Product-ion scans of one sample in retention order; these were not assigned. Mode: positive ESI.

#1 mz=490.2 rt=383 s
strong (>30%): 490.2
weak (<5%): 288.9

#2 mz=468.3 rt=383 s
strong (>30%): 436.2 177.1 437.2 438.2 213.0 230.1
medium (5-30%): 468.3 215.0 232.1 212.0 166.1 439.2 134.1 326.1 189.2 400.2 125.0 466.2 358.5 150.1 216.0 61.2

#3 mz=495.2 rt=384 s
strong (>30%): 492.2 493.2
weak (<5%): 288.9 227.0 495.2 263.0 363.1 495.6 135.1 204.1 301.2 275.9 492.1 221.9 238.0 439.8 168.8 342.1 463.3 492.6 375.7 493.5

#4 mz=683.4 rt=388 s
strong (>30%): 683.4
medium (5-30%): 680.4 681.4 468.2 581.3 268.1 683.6 220.9 593.8 155.1 492.8 429.2 469.2 683.4 274.1
weak (<5%): 408.8 524.6 535.3 616.3 260.1 597.4 616.3

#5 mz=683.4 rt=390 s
strong (>30%): 683.4
medium (5-30%): 680.4 681.4 468.2 480.2 367.2
weak (<5%): 339.7 605.8 287.0 469.2 618.3 496.8 556.3 683.3 683.4 597.3 681.0 410.2 246.1 371.3 482.5 649.1

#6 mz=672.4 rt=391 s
strong (>30%): 672.4 228.1 197.1 445.3 573.3
medium (5-30%): 345.2 363.2 229.1 556.3 272.1 200.1 363.6 574.3 442.2 530.3 318.1 654.4 333.2 555.3 97.1 310.2 292.1

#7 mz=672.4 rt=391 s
strong (>30%): 672.4 228.1 445.3
medium (5-30%): 345.2 197.1 229.1 573.3 555.3 290.1 363.2 200.1 442.2 244.1 215.1 431.2 198.1 446.3 318.1 258.1 216.1 556.3 230.1

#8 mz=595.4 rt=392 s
strong (>30%): 595.4
medium (5-30%): 509.3 550.2 262.6 188.6 595.3 228.1 227.1 232.1 464.8 588.4 356.9 419.9 530.8 398.9 376.9 454.9 538.3 484.8 595.6 319.2 532.8

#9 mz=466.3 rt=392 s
strong (>30%): 466.3
medium (5-30%): 436.2 463.3 230.1 438.2 348.7 466.1 171.0 232.1 214.0 463.8 464.3 419.2 332.7 216.1 325.1 438.2 154.3 324.9 463.2 464.2 177.0

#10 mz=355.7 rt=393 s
strong (>30%): 355.7
medium (5-30%): 315.1 353.2 208.1 277.1 243.1 284.1 306.0 330.1 316.1 227.0 355.3 279.2 288.9 198.6 297.1 316.5
weak (<5%): 254.9

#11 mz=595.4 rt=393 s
strong (>30%): 595.4
medium (5-30%): 355.7 178.0 595.5 318.2 347.2 448.3 480.7 243.1 469.2
weak (<5%): 462.9 227.0 173.1 399.1 378.8 509.3 593.0 214.1 510.3

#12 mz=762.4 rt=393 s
strong (>30%): 694.4 695.4
medium (5-30%): 696.4 595.3 716.4 483.2 577.3 596.3 671.2 696.4
weak (<5%): 507.3 174.1 698.4 699.8 380.4 370.2 321.1 718.4 727.4 474.8 480.2 553.3

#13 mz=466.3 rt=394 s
strong (>30%): 466.3
weak (<5%): 215.0 466.5 150.1 463.3 464.3 195.1 411.6 141.1 177.1 213.0 314.2 393.2 189.2 463.7 104.6 466.0 154.0 184.2 326.1 153.0 230.1

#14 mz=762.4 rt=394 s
strong (>30%): 694.4 695.4
medium (5-30%): 696.4 716.3 717.4 577.3 502.2 173.1 482.2 483.2 577.3 385.2
weak (<5%): 596.3 716.5 333.1 516.2 595.3 762.4 598.3 648.4 349.1 385.1

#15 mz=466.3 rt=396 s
strong (>30%): 466.3
weak (<5%): 466.5 463.3 153.0 277.2 436.2 464.3 150.1 436.2 464.3 394.2 164.0 232.1 333.9 230.1 463.8 466.5 166.1 393.3 177.2 463.1 261.4

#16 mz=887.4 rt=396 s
strong (>30%): 887.4 707.4 767.4
medium (5-30%): 708.4 675.3 768.4 615.3 647.3 603.4 827.4 492.3 694.4 769.4 436.3 709.4 648.3 345.2 603.3 663.4 823.2 290.1 619.4

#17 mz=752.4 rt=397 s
strong (>30%): 752.4
medium (5-30%): 540.2 541.2 635.3 653.3 710.3 694.4 659.3 315.3 334.1 643.9 333.1 222.1 379.2 439.2 657.3 709.4 749.5 479.2 496.2 478.8 677.3

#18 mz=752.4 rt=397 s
strong (>30%): 752.4 540.2
medium (5-30%): 653.3 226.1 333.1 541.2 694.4 315.1 695.4 550.3 121.1 133.1 593.3 680.4 353.0 653.4 268.1 635.3 710.3 514.2 295.2 513.1

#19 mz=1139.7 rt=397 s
strong (>30%): 694.4 695.4
medium (5-30%): 696.4 234.9 888.4 697.4 944.3 523.4
weak (<5%): 220.9 1077.2 464.3 694.8 595.3 699.1 702.7 865.9 426.2 435.3 694.2 958.7 467.3 984.6

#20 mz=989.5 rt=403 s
strong (>30%): 506.3 507.3 508.3
medium (5-30%): 509.3
weak (<5%): 510.3

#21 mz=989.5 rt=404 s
strong (>30%): 506.3
medium (5-30%): 508.3 507.3 509.3
weak (<5%): 507.3 487.3 290.7 510.3 745.9 235.2 498.2 503.3 934.7 486.3 505.9 501.9 768.8 745.4 302.8 507.5

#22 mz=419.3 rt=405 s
strong (>30%): 419.3
medium (5-30%): 419.2 355.7 159.0 363.6 417.3 294.1 328.2 395.9 292.1 184.4 145.0 212.9 373.2 417.4

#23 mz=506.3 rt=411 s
strong (>30%): 506.3 504.3
weak (<5%): 462.0 232.9 503.2 447.8 462.7 381.4 458.2 284.9 159.0 180.9 302.2 373.1 473.3 135.1 350.9 391.0 435.2 438.1 504.5 200.1

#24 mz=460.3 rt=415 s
strong (>30%): 460.3
medium (5-30%): 426.2 407.9 423.7
weak (<5%): 425.2 227.1 352.8 363.2 439.3 457.3 177.4 224.2 460.3

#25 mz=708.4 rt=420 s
strong (>30%): 708.4
medium (5-30%): 482.2 226.9 632.3 250.2 595.3 596.3 499.2 494.3 135.0 619.8 602.8 322.2 575.8 396.2 666.8 374.3 667.1 705.5 381.2 509.9 572.2

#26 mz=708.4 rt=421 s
strong (>30%): 708.4
medium (5-30%): 482.2 595.3 381.2 596.3 636.4 159.0 430.9 708.5 484.2 577.3 496.2 136.1 525.8 527.8 634.3 621.8 268.1 576.3 302.9 497.2 622.8

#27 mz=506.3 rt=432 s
strong (>30%): 506.3
medium (5-30%): 371.2 133.1
weak (<5%): 505.9 304.9 299.0 506.5 306.9 421.8 504.3 252.0 469.1 486.4 158.9 233.1 254.1 438.9 504.2 506.5

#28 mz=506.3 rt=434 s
strong (>30%): 506.3
medium (5-30%): 504.3
weak (<5%): 180.1 345.8 372.7 441.8 288.9 327.2 218.9 267.1 414.8 451.0 441.9 506.5 321.2 323.0 419.9 437.1

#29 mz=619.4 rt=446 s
strong (>30%): 619.4
medium (5-30%): 619.3 619.5 434.9 349.2 487.0 182.2 400.2 405.2 617.4 539.7 616.4 348.9 403.8 490.2 542.0 276.2 321.1 367.1 382.3 599.5 289.9

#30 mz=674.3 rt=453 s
strong (>30%): 674.3
medium (5-30%): 424.3 418.2 333.3 444.3 134.0 649.1 648.9 307.2 349.2 527.9 480.2 442.5 638.2 643.4 419.2 478.2
weak (<5%): 460.2

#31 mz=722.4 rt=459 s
strong (>30%): 722.4
medium (5-30%): 510.2 480.2 722.5 322.1 375.3 268.1 561.3 288.9 646.8 605.3 421.3 552.3 584.4 585.3 409.8 511.2 623.3 227.0 529.3 722.2
weak (<5%): 652.8

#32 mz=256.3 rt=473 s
strong (>30%): 256.3
medium (5-30%): 237.9 165.2 237.2
weak (<5%): 116.1 241.1 126.1 197.0 104.1 111.1 207.2 214.9 230.1 180.1 144.1 198.1 230.9 250.9 134.1 139.1

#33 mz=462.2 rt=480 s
strong (>30%): 462.2
medium (5-30%): 459.3
weak (<5%): 460.3 227.0 400.9 427.4 353.3 424.9 428.2 265.0 460.2 312.9 149.0 387.1 163.1 177.5 367.1 344.1 313.1 374.9 462.5

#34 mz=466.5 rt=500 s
strong (>30%): 466.5
medium (5-30%): 235.1 243.3 353.3 242.3 213.0 227.0 463.3 381.3 299.2 352.8 466.8 466.4 354.3 405.2 427.4
weak (<5%): 466.3

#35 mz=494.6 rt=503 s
strong (>30%): 494.6
medium (5-30%): 226.9 492.5 456.1 159.0 331.2 415.1 381.3 431.2 220.9 288.9 129.3 229.0 424.9 244.1 474.9 492.3 270.3 362.9 399.8 471.2

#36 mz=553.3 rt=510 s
strong (>30%): 553.3
medium (5-30%): 419.2 433.2 313.2 398.9 453.5 494.0 518.3 347.2 487.1 235.1 370.0 432.9 517.3 550.6 552.9 455.3 500.8 129.0 226.9 159.0 551.1

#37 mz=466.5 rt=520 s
strong (>30%): 466.5
medium (5-30%): 226.9 466.4 455.9 262.9 140.6 165.1 466.5 159.0 464.3 304.1 434.3 108.0 466.3 425.4 425.9 353.3

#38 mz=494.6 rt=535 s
strong (>30%): 494.6
medium (5-30%): 226.9 492.6 270.3
weak (<5%): 362.9 309.6 124.1 424.9 301.2 373.7 416.4 451.2 418.7 159.0 238.9 280.9 289.0 492.5 288.9 429.1 429.6 369.2

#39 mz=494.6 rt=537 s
strong (>30%): 494.6
medium (5-30%): 226.9 288.9 492.6 178.1
weak (<5%): 204.9 429.0 356.9 271.3 282.3 224.9 494.2 480.5 383.2 492.2 357.8 494.7

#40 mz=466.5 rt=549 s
strong (>30%): 466.5
weak (<5%): 421.2 382.9 165.0 135.0 293.7 421.2 440.8

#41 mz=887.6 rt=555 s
strong (>30%): 887.6
medium (5-30%): 593.3 243.9 226.9 494.6 828.6 750.5 841.9 866.9 321.2 333.6 467.5 887.2 483.2 885.5

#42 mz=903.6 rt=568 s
strong (>30%): 903.6 661.3 662.3 575.3 576.3
medium (5-30%): 516.2 601.3 515.2 226.9 473.2 459.2 492.2 577.3 519.2 663.3 593.3 288.9 872.5 362.9 886.5 460.2 871.5

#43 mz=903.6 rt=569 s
strong (>30%): 903.6 661.3
medium (5-30%): 575.3 662.3 515.2 576.3 227.0 871.5 663.3 474.2 548.3 872.6 506.2 702.9 516.3
weak (<5%): 594.3 498.9 459.2 770.9 593.3 473.2 903.7

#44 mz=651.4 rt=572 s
strong (>30%): 651.4
medium (5-30%): 370.2 651.5 576.8
weak (<5%): 369.2 226.9 159.0 232.2 367.0 371.2 275.2 615.4 449.1 600.6 608.9 648.6 651.6 362.9 474.5 648.4 204.8 460.6

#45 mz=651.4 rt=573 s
strong (>30%): 651.4
medium (5-30%): 274.2 304.2 371.2 226.9
weak (<5%): 362.9 370.2 515.0 378.3 398.2 430.9 275.2 372.2 604.9 497.4 514.7 640.4 162.1 382.8 583.9 593.8 518.8

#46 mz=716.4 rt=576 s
strong (>30%): 716.4
weak (<5%): 424.2 698.4 716.3 432.2 687.0 656.9 263.1 583.9 643.4 478.2 227.0 299.9 460.3 461.2 447.9 462.2 424.3 562.4 306.9 476.9 531.3

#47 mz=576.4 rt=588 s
strong (>30%): 576.4
medium (5-30%): 573.4 573.4 348.8 427.6 574.6 301.2 534.4 540.8 448.2 560.5 371.2 226.9 442.9 574.4 362.9 574.5 501.8 576.3 574.3 576.5 388.9

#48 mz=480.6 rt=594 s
strong (>30%): 480.5
medium (5-30%): 478.4
weak (<5%): 328.3 459.2 466.4 256.3 328.4 480.2 293.3 310.9 464.0 292.9 329.2 208.1 316.6 454.9 478.3 301.2 354.3 478.2

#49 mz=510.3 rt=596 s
strong (>30%): 508.6 510.3
medium (5-30%): 306.9
weak (<5%): 478.3 357.2 184.2 80.4 329.2 510.6 98.1 473.6 461.2 251.1 499.9 253.2 397.2 507.9 373.7 376.9 487.9 508.7 471.8

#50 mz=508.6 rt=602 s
strong (>30%): 508.6
medium (5-30%): 383.1 262.9 471.1 270.3 254.3 442.9 306.9 438.2 505.3 304.2 393.2 474.3 508.3 256.3 471.8 288.9 441.2 348.8 508.5

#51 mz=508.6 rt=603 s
strong (>30%): 508.6
medium (5-30%): 226.9 441.9 411.5 257.3 392.9 395.1 489.8
weak (<5%): 232.0 242.9 472.8 508.5 242.3 472.2 270.3 506.6 227.0 267.2 487.8 508.4 492.5 306.9

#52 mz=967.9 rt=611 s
strong (>30%): 494.6 495.3 495.6
medium (5-30%): 226.9 496.6 496.3 497.3 967.6 838.8 833.3 923.2 362.9 904.7 209.1 496.4 242.9 498.3 622.5 252.9 430.9 456.3 498.9

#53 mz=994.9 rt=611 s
strong (>30%): 522.6 523.6
medium (5-30%): 524.6 226.9 159.0 994.9 388.9 589.2 683.3 252.9 975.4 940.4 430.9 926.6 927.6 259.4 337.2 682.3 320.0 378.9 480.6 521.3

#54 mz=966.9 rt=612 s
strong (>30%): 494.6 495.3 495.6
medium (5-30%): 227.0 159.0 692.8 253.9 496.3 347.2 496.6 181.8 634.3 497.6 506.6 669.2 574.4 634.9 945.9 94.0 216.9 238.2 421.3

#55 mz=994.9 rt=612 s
strong (>30%): 522.6
medium (5-30%): 523.6 227.0 159.0 524.6 526.2 320.9 522.3 843.4 909.5 994.9 420.9 518.6 671.8 695.5 510.8 898.8 948.5 252.9 926.5 456.8 805.8

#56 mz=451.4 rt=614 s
strong (>30%): 451.4
medium (5-30%): 381.3 382.3 315.2 179.0 389.4 390.3 449.3 413.3 267.1

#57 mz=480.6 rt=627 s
strong (>30%): 480.5
weak (<5%): 478.2 159.0 230.9 270.3 83.6 255.3 227.0 256.3 280.0 256.3 283.3 384.8 257.3 228.3 403.5 435.4 480.2 242.3 474.8

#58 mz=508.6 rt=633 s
strong (>30%): 508.6
medium (5-30%): 306.9 505.3 270.3 506.6
weak (<5%): 226.9 504.5 260.9 437.2 508.7 471.8 242.3 492.5 439.1 423.2 429.9 506.4 508.2 244.3 508.7 505.3 256.3

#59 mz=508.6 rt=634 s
strong (>30%): 508.6
medium (5-30%): 489.8 506.6
weak (<5%): 472.1 508.3 157.0 508.4 506.4 283.3 475.8 428.2 471.8 505.1 301.2 362.9 302.2 325.0 375.0 505.4 306.9 456.8 271.3

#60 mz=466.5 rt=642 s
strong (>30%): 466.5
medium (5-30%): 226.9 159.0 362.9 227.9 466.8 270.2 242.3
weak (<5%): 252.9 221.0 141.0 463.3 460.5 464.7 466.3 263.1 375.9

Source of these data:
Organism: Cyanobacteria
Mass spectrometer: maXis
Preparation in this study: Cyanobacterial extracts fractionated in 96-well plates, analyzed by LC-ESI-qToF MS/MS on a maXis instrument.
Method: LC-ESI-qToF MS/MS, maXis
Project: Cyanobacteria
